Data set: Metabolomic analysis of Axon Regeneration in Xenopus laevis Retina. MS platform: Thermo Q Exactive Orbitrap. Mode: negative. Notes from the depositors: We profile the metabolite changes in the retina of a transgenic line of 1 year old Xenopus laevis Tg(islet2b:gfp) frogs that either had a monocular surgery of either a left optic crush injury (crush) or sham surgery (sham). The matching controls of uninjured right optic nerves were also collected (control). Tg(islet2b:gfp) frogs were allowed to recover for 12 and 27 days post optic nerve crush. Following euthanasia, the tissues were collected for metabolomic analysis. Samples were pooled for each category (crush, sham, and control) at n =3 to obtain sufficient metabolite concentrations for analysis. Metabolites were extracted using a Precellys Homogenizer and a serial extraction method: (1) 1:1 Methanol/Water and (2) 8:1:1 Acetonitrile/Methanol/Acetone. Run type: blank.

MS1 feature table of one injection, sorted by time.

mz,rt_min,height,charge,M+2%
141.0158,9.46,8.5e2,-,-
325.1841,9.46,6.3e2,-,-
80.9735,9.49,2.4e4,-,-
119.0337,9.49,1.3e4,-,-
82.9706,9.49,8.9e3,-,-
789.2277,9.49,8.5e2,-,-
105.9591,9.56,4.2e3,-,-
87.6938,9.56,7.1e2,-,-
105.0180,9.59,4.0e4,-,-
80.9735,9.59,3.9e4,-,-
134.8637,9.59,2.4e4,-,-
158.9775,9.59,2.0e4,1,-
170.8699,9.59,1.8e4,-,-
82.9705,9.59,1.5e4,-,-
208.0641,9.59,1.1e4,-,-
204.9435,9.59,1.1e4,-,-
102.9555,9.59,1.1e4,-,-
189.9308,9.59,7.8e3,-,-
158.8457,9.59,7.4e3,-,-
188.9710,9.59,4.0e3,-,-
240.9813,9.59,3.2e3,-,-
421.2265,9.59,3.1e3,-,-
94.9892,9.59,3.0e3,-,-
148.9487,9.59,3.0e3,-,-
142.9740,9.59,2.8e3,-,-
272.9315,9.59,2.7e3,-,-
92.9267,9.59,2.5e3,-,-
96.9588,9.59,2.4e3,-,-
84.9498,9.59,2.2e3,-,-
242.9431,9.59,2.2e3,-,-
94.9237,9.59,2.2e3,-,-
96.9683,9.59,1.4e3,-,-
174.9909,9.59,1.3e3,-,-
168.8353,9.59,1.3e3,-,-
75.0074,9.59,1.1e3,-,-
168.9885,9.59,9.7e2,-,-
164.8352,9.62,3.6e4,-,-
172.0871,9.62,2.6e4,1,-
190.9277,9.62,2.0e4,1,-
180.9722,9.62,2.0e4,-,-
134.8647,9.62,1.6e4,-,-
119.0337,9.62,1.5e4,-,-
127.0001,9.62,1.1e4,-,-
172.8670,9.62,9.5e3,-,-
174.9552,9.62,8.2e3,-,-
180.8988,9.62,8.1e3,-,-
172.9933,9.62,7.5e3,-,-
258.9157,9.62,6.1e3,-,-
128.9584,9.62,5.4e3,-,-
129.9746,9.62,4.3e3,-,-
316.9477,9.62,3.9e3,-,-
170.9433,9.62,3.8e3,-,-
126.8798,9.62,3.4e3,-,-
203.9466,9.62,3.2e3,-,-
166.8322,9.62,3.2e3,-,-
187.8602,9.62,2.9e3,-,-
140.9850,9.62,2.7e3,-,-
248.8868,9.62,2.6e3,-,-
182.8959,9.62,2.5e3,-,-
119.9458,9.62,2.3e3,-,-
194.9146,9.62,2.2e3,-,-
257.9188,9.62,1.9e3,-,-
171.8701,9.62,1.7e3,-,-
344.9789,9.62,1.7e3,-,-
189.8573,9.62,1.6e3,-,-
187.0090,9.62,1.3e3,-,-
130.9561,9.62,1.3e3,-,-
206.9439,9.62,1.2e3,-,-
332.9218,9.62,9.3e2,-,-
218.9629,9.62,9.1e2,-,-
87.6960,9.62,9.0e2,-,-
197.9625,9.62,8.8e2,-,-
230.9524,9.62,8.3e2,-,-
256.0494,9.62,8.1e2,-,-
231.9313,9.62,7.2e2,-,-
398.9508,9.62,7.2e2,-,-
250.8841,9.62,7.1e2,-,-
170.8715,9.62,6.3e2,-,-
87.6960,9.62,5.3e2,-,-
789.2423,9.65,7.6e2,-,-
789.2676,9.65,7.0e2,-,-
248.9602,9.67,9.5e3,-,-
262.9760,9.67,3.5e3,-,-
163.8385,9.67,2.3e3,-,-
298.9429,9.67,1.2e3,-,-
130.9825,9.67,8.7e2,-,-
340.9189,9.67,7.9e2,-,-
112.9823,9.67,7.2e2,-,-
202.9867,9.67,6.5e2,-,-
318.9243,9.67,5.6e2,-,-
208.9394,9.67,5.4e2,-,-
181.8990,9.70,9.2e2,-,-
117.0181,9.70,7.5e2,-,-
172.8310,9.70,5.1e2,-,-
107.9926,9.75,2.9e3,-,-
84.9498,9.75,2.3e3,-,-
162.9814,9.75,2.2e3,-,-
87.6977,9.75,8.4e2,-,-
312.9728,9.75,6.4e2,-,-
178.9764,9.75,6.3e2,-,-
